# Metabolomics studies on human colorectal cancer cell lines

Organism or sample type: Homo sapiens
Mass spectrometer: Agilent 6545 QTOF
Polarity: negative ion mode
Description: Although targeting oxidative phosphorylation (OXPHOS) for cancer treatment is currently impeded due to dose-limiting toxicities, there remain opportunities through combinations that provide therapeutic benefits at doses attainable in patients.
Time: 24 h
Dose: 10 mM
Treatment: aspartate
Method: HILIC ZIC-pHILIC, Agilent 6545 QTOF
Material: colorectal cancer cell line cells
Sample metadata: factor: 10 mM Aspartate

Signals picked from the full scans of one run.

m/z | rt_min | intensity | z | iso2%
373.104 | 9.76 | 2.7e3 | - | -
120.053 | 9.78 | 5.4e3 | - | -
238.128 | 9.80 | 3.2e3 | - | -
139.999 | 9.82 | 2.8e3 | - | -
388.968 | 9.82 | 2.6e3 | - | -
444.996 | 9.83 | 4.2e3 | - | -
235.026 | 9.83 | 2.9e3 | - | -
419.080 | 9.83 | 2.6e3 | - | -
799.133 | 9.83 | 2.5e3 | - | -
344.041 | 9.84 | 4.7e3 | - | -
436.110 | 9.84 | 3.5e3 | - | -
191.017 | 9.84 | 2.9e3 | - | -
132.938 | 9.84 | 2.7e3 | - | -
164.033 | 9.87 | 4.2e3 | - | -
433.067 | 9.89 | 2.5e3 | - | -
130.064 | 9.92 | 4.9e3 | - | -
255.252 | 9.92 | 2.5e3 | - | -
130.051 | 9.93 | 9.2e3 | - | -
394.998 | 9.95 | 5.3e3 | - | -
258.940 | 9.96 | 3.2e3 | - | -
603.987 | 9.96 | 2.9e3 | - | -
434.123 | 9.96 | 2.6e3 | - | -
166.070 | 10.01 | 3.3e3 | - | -
562.900 | 10.03 | 4.8e3 | - | -
295.003 | 10.03 | 3.0e3 | - | -
339.220 | 10.04 | 2.4e3 | - | -
187.109 | 10.09 | 3.1e3 | - | -
79.958 | 10.09 | 2.6e3 | - | -
166.033 | 10.10 | 8.0e3 | - | -
336.897 | 10.10 | 3.2e3 | - | -
262.988 | 10.11 | 2.4e3 | - | -
494.993 | 10.12 | 4.0e3 | - | -
169.099 | 10.12 | 2.9e3 | - | -
190.071 | 10.13 | 5.9e3 | - | -
344.999 | 10.13 | 5.2e3 | - | -
190.088 | 10.13 | 3.0e3 | - | -
135.045 | 10.13 | 2.6e3 | - | -
560.900 | 10.14 | 9.4e3 | - | -
471.966 | 10.15 | 2.8e3 | - | -
73.030 | 10.19 | 3.1e3 | - | -
227.092 | 10.21 | 3.3e3 | - | -
60.993 | 10.22 | 5.4e3 | - | -
1047.905 | 10.23 | 2.4e3 | - | -
444.996 | 10.26 | 4.1e3 | - | -
436.110 | 10.26 | 3.3e3 | - | -
267.160 | 10.27 | 2.6e3 | - | -
196.029 | 10.28 | 2.5e3 | - | -
235.025 | 10.30 | 2.6e3 | - | -
61.003 | 10.32 | 3.0e3 | - | -
120.053 | 10.35 | 5.5e3 | - | -
250.978 | 10.35 | 2.5e3 | - | -
172.062 | 10.36 | 2.7e3 | - | -
147.065 | 10.37 | 2.7e3 | - | -
381.000 | 10.37 | 2.7e3 | - | -
326.051 | 10.39 | 3.2e3 | - | -
280.903 | 10.39 | 2.8e3 | - | -
198.971 | 10.41 | 2.8e3 | - | -
331.001 | 10.42 | 3.5e3 | - | -
173.093 | 10.46 | 1.0e4 | - | -
325.204 | 10.46 | 4.2e3 | - | -
418.099 | 10.48 | 5.8e3 | - | -
373.083 | 10.51 | 5.1e3 | - | -
373.104 | 10.51 | 2.7e3 | - | -
132.923 | 10.53 | 5.2e3 | - | -
436.109 | 10.53 | 3.5e3 | - | -
411.090 | 10.53 | 2.6e3 | - | -
345.178 | 10.54 | 3.2e3 | - | -
353.099 | 10.54 | 2.7e3 | - | -
173.109 | 10.55 | 5.4e3 | - | -
353.079 | 10.55 | 4.8e3 | - | -
138.000 | 10.58 | 3.0e3 | - | -
394.998 | 10.59 | 5.6e3 | - | -
220.936 | 10.59 | 2.4e3 | - | -
235.007 | 10.60 | 5.0e3 | - | -
562.899 | 10.62 | 4.8e3 | - | -
342.025 | 10.63 | 4.3e3 | - | -
342.047 | 10.63 | 2.5e3 | - | -
435.105 | 10.64 | 1.2e4 | - | -
344.062 | 10.65 | 2.8e3 | - | -
560.900 | 10.68 | 9.0e3 | - | -
189.034 | 10.68 | 3.7e3 | - | -
325.205 | 10.68 | 3.6e3 | - | -
391.096 | 10.69 | 2.7e3 | - | -
306.077 | 10.71 | 4.3e3 | - | -
419.079 | 10.71 | 2.7e3 | - | -
352.097 | 10.72 | 9.3e3 | - | -
111.032 | 10.72 | 4.8e3 | - | -
295.003 | 10.72 | 2.9e3 | - | -
247.461 | 10.73 | 3.2e3 | - | -
339.221 | 10.73 | 2.4e3 | - | -
111.020 | 10.74 | 8.8e3 | - | -
193.050 | 10.74 | 3.9e3 | - | -
418.098 | 10.77 | 5.6e3 | - | -
334.026 | 10.78 | 2.5e3 | - | -
326.031 | 10.80 | 5.4e3 | - | -
444.996 | 10.83 | 4.1e3 | - | -
189.037 | 10.83 | 3.2e3 | - | -
391.092 | 10.83 | 2.8e3 | - | -
98.025 | 10.84 | 4.6e3 | - | -
116.035 | 10.85 | 8.3e3 | - | -
306.057 | 10.85 | 7.2e3 | - | -
74.025 | 10.86 | 5.6e3 | - | -
494.993 | 10.86 | 4.3e3 | - | -
188.052 | 10.87 | 3.7e3 | - | -
373.104 | 10.87 | 2.8e3 | - | -
235.026 | 10.87 | 2.5e3 | - | -
161.064 | 10.89 | 4.6e3 | - | -
189.032 | 10.89 | 2.9e3 | - | -
116.048 | 10.91 | 3.9e3 | - | -
189.048 | 10.91 | 2.6e3 | - | -
281.002 | 10.93 | 5.2e3 | - | -
189.038 | 10.94 | 3.1e3 | - | -
295.002 | 10.94 | 2.7e3 | - | -
74.036 | 10.94 | 2.6e3 | - | -
199.037 | 10.95 | 6.8e3 | - | -
594.990 | 10.95 | 2.6e3 | - | -
199.055 | 10.97 | 3.7e3 | - | -
87.008 | 10.97 | 2.5e3 | - | -
96.979 | 10.98 | 2.9e3 | - | -
326.051 | 10.98 | 2.6e3 | - | -
115.020 | 10.99 | 5.3e3 | - | -
416.112 | 10.99 | 4.7e3 | - | -
115.035 | 10.99 | 2.7e3 | - | -
391.122 | 11.00 | 3.4e3 | - | -
270.036 | 11.00 | 2.8e3 | - | -
322.092 | 11.00 | 2.8e3 | - | -
293.196 | 11.00 | 2.4e3 | - | -
270.976 | 11.01 | 6.2e3 | - | -
204.081 | 11.01 | 4.3e3 | - | -
270.995 | 11.01 | 3.3e3 | - | -
247.453 | 11.01 | 3.0e3 | - | -
644.988 | 11.01 | 2.4e3 | - | -
238.127 | 11.02 | 4.5e3 | - | -
560.900 | 11.03 | 9.6e3 | - | -
261.097 | 11.03 | 3.8e3 | - | -
238.146 | 11.03 | 2.4e3 | - | -
339.038 | 11.04 | 2.8e3 | - | -
103.055 | 11.06 | 4.0e3 | - | -
267.159 | 11.06 | 3.3e3 | - | -
147.060 | 11.07 | 8.1e3 | - | -
186.061 | 11.07 | 6.5e3 | - | -
135.045 | 11.08 | 7.6e3 | - | -
231.004 | 11.08 | 6.5e3 | - | -
338.058 | 11.08 | 5.7e3 | 1 | -
192.998 | 11.08 | 3.9e3 | - | -
338.036 | 11.09 | 1.2e4 | - | -
204.064 | 11.09 | 6.9e3 | - | -
166.074 | 11.09 | 5.0e3 | - | -
239.158 | 11.10 | 4.8e3 | - | -
288.985 | 11.10 | 3.8e3 | - | -
445.980 | 11.11 | 3.4e3 | - | -
146.061 | 11.12 | 5.0e3 | - | -
116.929 | 11.12 | 2.6e3 | - | -
394.998 | 11.13 | 5.0e3 | - | -
245.004 | 11.15 | 3.4e3 | - | -
311.188 | 11.15 | 3.2e3 | - | -
223.039 | 11.15 | 2.7e3 | - | -
146.044 | 11.16 | 1.1e4 | - | -
189.076 | 11.17 | 3.7e3 | - | -
189.033 | 11.17 | 3.3e3 | - | -
603.989 | 11.17 | 2.4e3 | - | -
594.989 | 11.18 | 2.5e3 | - | -
188.040 | 11.19 | 5.7e3 | - | -
138.019 | 11.19 | 3.1e3 | - | -
326.030 | 11.20 | 5.0e3 | - | -
258.940 | 11.22 | 2.8e3 | - | -
111.000 | 11.24 | 3.5e3 | - | -
139.015 | 11.24 | 2.5e3 | - | -
247.460 | 11.26 | 3.3e3 | - | -
416.111 | 11.29 | 4.2e3 | - | -
419.078 | 11.29 | 2.7e3 | - | -
250.976 | 11.31 | 2.7e3 | - | -
147.061 | 11.31 | 2.4e3 | - | -
120.053 | 11.35 | 5.3e3 | - | -
174.077 | 11.36 | 3.9e3 | - | -
298.913 | 11.36 | 3.2e3 | - | -
326.050 | 11.36 | 3.0e3 | - | -
494.993 | 11.38 | 3.9e3 | - | -
247.455 | 11.38 | 3.1e3 | - | -
313.930 | 11.44 | 4.4e3 | - | -
189.034 | 11.44 | 2.9e3 | - | -
444.996 | 11.47 | 4.2e3 | - | -
146.966 | 11.48 | 8.4e3 | - | -
320.895 | 11.48 | 2.6e3 | - | -
344.044 | 11.49 | 2.5e3 | - | -
146.980 | 11.51 | 4.2e3 | - | -
235.971 | 11.51 | 2.8e3 | - | -
435.105 | 11.53 | 6.9e3 | - | -
258.941 | 11.60 | 3.1e3 | - | -
152.002 | 11.61 | 4.2e3 | - | -
295.003 | 11.62 | 2.5e3 | - | -
603.987 | 11.63 | 2.7e3 | - | -
247.448 | 11.64 | 3.2e3 | - | -
344.040 | 11.64 | 2.6e3 | - | -
120.053 | 11.65 | 5.0e3 | - | -
147.031 | 11.65 | 2.6e3 | - | -
198.971 | 11.68 | 3.3e3 | - | -
189.037 | 11.69 | 2.8e3 | - | -
418.099 | 11.71 | 5.3e3 | - | -
303.109 | 11.73 | 4.0e3 | - | -
389.078 | 11.73 | 3.0e3 | - | -
112.028 | 11.74 | 2.8e3 | - | -
215.064 | 11.75 | 2.8e3 | - | -
161.045 | 11.77 | 7.0e3 | - | -
161.060 | 11.77 | 3.4e3 | - | -
217.083 | 11.78 | 1.2e4 | - | -
217.100 | 11.78 | 6.5e3 | - | -
283.164 | 11.79 | 6.0e3 | - | -
189.076 | 11.79 | 3.5e3 | - | -
373.086 | 11.79 | 3.3e3 | - | -
283.183 | 11.79 | 2.6e3 | - | -
133.050 | 11.79 | 2.4e3 | - | -
444.995 | 11.81 | 4.3e3 | - | -
238.146 | 11.81 | 2.5e3 | - | -
281.111 | 11.82 | 9.7e3 | - | -
267.160 | 11.82 | 3.6e3 | - | -
213.030 | 11.83 | 4.3e3 | - | -
325.204 | 11.83 | 2.8e3 | - | -
281.002 | 11.84 | 5.7e3 | - | -
189.034 | 11.84 | 3.5e3 | - | -
156.012 | 11.84 | 2.9e3 | - | -
409.945 | 11.84 | 2.6e3 | - | -
560.900 | 11.86 | 9.3e3 | - | -
281.132 | 11.86 | 5.2e3 | - | -
416.112 | 11.86 | 4.4e3 | - | -
388.968 | 11.86 | 2.4e3 | - | -
213.013 | 11.87 | 7.8e3 | - | -
344.999 | 11.87 | 5.4e3 | - | -
418.098 | 11.88 | 5.4e3 | - | -
280.063 | 11.88 | 2.8e3 | - | -
238.127 | 11.89 | 4.6e3 | - | -
331.000 | 11.89 | 3.8e3 | - | -
252.032 | 11.90 | 3.4e3 | - | -
135.104 | 11.90 | 2.9e3 | - | -
223.170 | 11.91 | 4.3e3 | - | -
1049.035 | 11.91 | 2.9e3 | - | -
279.079 | 11.93 | 9.5e3 | - | -
150.032 | 11.93 | 5.5e3 | - | -
438.965 | 11.95 | 3.3e3 | - | -
394.998 | 11.96 | 5.7e3 | - | -
257.077 | 11.98 | 3.0e3 | - | -
603.987 | 11.98 | 2.9e3 | - | -
373.104 | 11.98 | 2.3e3 | - | -
380.998 | 11.99 | 2.5e3 | - | -
150.017 | 12.00 | 1.1e4 | - | -
120.053 | 12.04 | 5.7e3 | - | -
112.016 | 12.04 | 4.6e3 | - | -
208.028 | 12.05 | 5.2e3 | - | -
302.020 | 12.06 | 1.2e4 | - | -
416.111 | 12.07 | 4.9e3 | - | -
208.045 | 12.09 | 2.8e3 | - | -
303.998 | 12.09 | 2.7e3 | - | -
61.003 | 12.11 | 3.5e3 | - | -
436.086 | 12.11 | 3.5e3 | - | -
164.070 | 12.11 | 2.3e3 | - | -
250.978 | 12.13 | 2.4e3 | - | -
131.009 | 12.14 | 7.4e3 | - | -
247.450 | 12.14 | 2.9e3 | - | -
435.105 | 12.15 | 6.2e3 | 1 | -
173.076 | 12.16 | 4.0e3 | - | -
131.024 | 12.16 | 3.5e3 | - | -
173.056 | 12.18 | 7.0e3 | - | -
154.037 | 12.18 | 4.1e3 | - | -
326.051 | 12.19 | 2.9e3 | - | -
191.017 | 12.22 | 3.1e3 | - | -
252.034 | 12.24 | 4.5e3 | - | -
147.029 | 12.24 | 3.7e3 | - | -
235.972 | 12.24 | 2.8e3 | - | -
135.045 | 12.24 | 2.8e3 | - | -
135.031 | 12.25 | 5.0e3 | - | -
267.073 | 12.25 | 4.7e3 | - | -
189.034 | 12.25 | 3.9e3 | - | -
267.095 | 12.25 | 3.5e3 | - | -
411.090 | 12.25 | 2.5e3 | - | -
140.986 | 12.26 | 4.3e3 | - | -
84.009 | 12.26 | 2.5e3 | - | -
311.188 | 12.27 | 3.0e3 | - | -
174.956 | 12.31 | 2.7e3 | - | -
138.019 | 12.33 | 2.8e3 | - | -
187.089 | 12.34 | 1.0e4 | - | -
651.311 | 12.35 | 7.0e3 | - | -
169.098 | 12.37 | 3.3e3 | - | -
188.092 | 12.37 | 2.6e3 | - | -
189.033 | 12.39 | 3.7e3 | - | -
562.899 | 12.40 | 4.5e3 | - | -
188.074 | 12.40 | 3.0e3 | - | -
293.196 | 12.40 | 2.4e3 | - | -
96.990 | 12.40 | 2.4e3 | - | -
144.045 | 12.41 | 5.1e3 | - | -
144.030 | 12.41 | 4.5e3 | - | -
373.104 | 12.41 | 2.7e3 | - | -
304.053 | 12.42 | 5.1e3 | - | -
373.083 | 12.42 | 4.2e3 | - | -
235.972 | 12.42 | 2.6e3 | - | -
60.993 | 12.43 | 6.5e3 | - | -
652.312 | 12.43 | 2.9e3 | - | -
116.085 | 12.44 | 2.3e3 | - | -
126.020 | 12.45 | 4.1e3 | - | -
295.002 | 12.45 | 3.2e3 | - | -
139.015 | 12.45 | 2.4e3 | - | -
247.166 | 12.46 | 3.2e3 | - | -
243.087 | 12.46 | 2.7e3 | - | -
394.998 | 12.49 | 6.1e3 | - | -
148.065 | 12.50 | 2.6e3 | - | -
131.105 | 12.51 | 1.2e4 | - | -
283.163 | 12.51 | 5.7e3 | - | -
444.995 | 12.51 | 4.4e3 | - | -
192.033 | 12.51 | 3.1e3 | - | -
283.183 | 12.51 | 3.1e3 | - | -
603.987 | 12.51 | 2.5e3 | - | -
98.037 | 12.52 | 1.2e4 | - | -
488.962 | 12.52 | 3.4e3 | - | -
388.968 | 12.52 | 2.3e3 | - | -
168.028 | 12.53 | 3.7e3 | - | -
170.080 | 12.53 | 3.6e3 | - | -
104.048 | 12.55 | 5.0e3 | - | -
320.010 | 12.57 | 1.2e4 | 1 | 15
104.035 | 12.57 | 1.1e4 | - | -
84.057 | 12.58 | 7.5e3 | - | -
326.053 | 12.58 | 2.5e3 | - | -
315.082 | 12.58 | 2.4e3 | - | -
72.046 | 12.59 | 9.9e3 | - | -
72.056 | 12.59 | 4.6e3 | - | -
331.001 | 12.59 | 3.3e3 | - | -
168.045 | 12.59 | 2.6e3 | - | -
117.038 | 12.61 | 3.0e3 | - | -
231.041 | 12.61 | 2.7e3 | - | -
231.021 | 12.64 | 5.0e3 | - | -
416.112 | 12.64 | 4.2e3 | - | -
173.082 | 12.67 | 6.1e3 | - | -
394.998 | 12.67 | 4.8e3 | - | -
173.098 | 12.68 | 2.8e3 | - | -
320.031 | 12.69 | 5.7e3 | - | -
494.993 | 12.71 | 4.1e3 | - | -
235.971 | 12.71 | 2.8e3 | - | -
301.121 | 12.73 | 4.4e3 | - | -
373.104 | 12.73 | 2.4e3 | - | -
217.107 | 12.75 | 2.6e3 | - | -
544.991 | 12.77 | 3.4e3 | - | -
187.076 | 12.79 | 2.8e3 | - | -
124.991 | 12.80 | 1.1e4 | - | -
125.005 | 12.80 | 5.8e3 | - | -
79.958 | 12.80 | 3.1e3 | - | -
344.041 | 12.80 | 2.5e3 | - | -
189.041 | 12.81 | 9.9e3 | - | -
233.020 | 12.81 | 9.6e3 | - | -
326.031 | 12.81 | 5.8e3 | - | -
143.071 | 12.81 | 2.7e3 | - | -
188.035 | 12.85 | 9.9e3 | - | -
416.112 | 12.85 | 5.1e3 | - | -
320.079 | 12.85 | 2.6e3 | - | -
187.061 | 12.86 | 5.9e3 | - | -
225.080 | 12.87 | 3.2e3 | - | -
100.041 | 12.87 | 3.1e3 | - | -
319.098 | 12.88 | 7.4e3 | - | -
150.055 | 12.88 | 4.1e3 | - | -
436.087 | 12.88 | 3.4e3 | - | -
235.025 | 12.88 | 2.5e3 | - | -
281.028 | 12.88 | 2.4e3 | - | -
322.030 | 12.89 | 8.7e3 | - | -
293.114 | 12.89 | 7.4e3 | - | -
435.106 | 12.89 | 5.3e3 | - | -
344.999 | 12.89 | 4.7e3 | - | -
562.899 | 12.90 | 5.2e3 | - | -
127.026 | 12.90 | 2.9e3 | - | -
96.989 | 12.90 | 2.3e3 | - | -
150.041 | 12.93 | 7.0e3 | - | -
374.138 | 12.93 | 3.0e3 | - | -
477.728 | 12.93 | 2.5e3 | - | -
149.047 | 12.94 | 9.9e3 | - | -
233.039 | 12.94 | 4.4e3 | - | -
293.133 | 12.94 | 3.9e3 | - | -
158.054 | 12.94 | 3.3e3 | - | -
324.008 | 12.94 | 2.7e3 | - | -
189.081 | 12.95 | 6.7e3 | - | -
394.998 | 12.95 | 5.3e3 | - | -
188.052 | 12.95 | 5.2e3 | - | -
326.051 | 12.95 | 3.1e3 | - | -
374.115 | 12.96 | 6.0e3 | - | -
258.940 | 12.96 | 3.7e3 | - | -
438.965 | 12.96 | 2.5e3 | - | -
113.060 | 12.98 | 1.1e4 | 1 | -
113.074 | 12.98 | 5.8e3 | - | -
265.057 | 12.98 | 3.4e3 | - | -
128.080 | 12.98 | 2.9e3 | - | -
204.086 | 12.99 | 1.1e4 | 1 | -
469.944 | 12.99 | 3.0e3 | - | -
377.070 | 13.01 | 2.7e3 | - | -
429.178 | 13.01 | 2.5e3 | - | -
331.025 | 13.02 | 2.8e3 | - | -
172.086 | 13.03 | 1.0e4 | 1 | -
377.047 | 13.03 | 4.9e3 | 1 | -
444.996 | 13.03 | 3.9e3 | - | -
245.004 | 13.03 | 2.8e3 | - | -
391.093 | 13.03 | 2.7e3 | - | -
325.204 | 13.03 | 2.4e3 | - | -
429.154 | 13.04 | 5.8e3 | 1 | -
225.082 | 13.04 | 5.1e3 | - | -
418.099 | 13.04 | 5.0e3 | - | -
241.038 | 13.04 | 2.8e3 | - | -
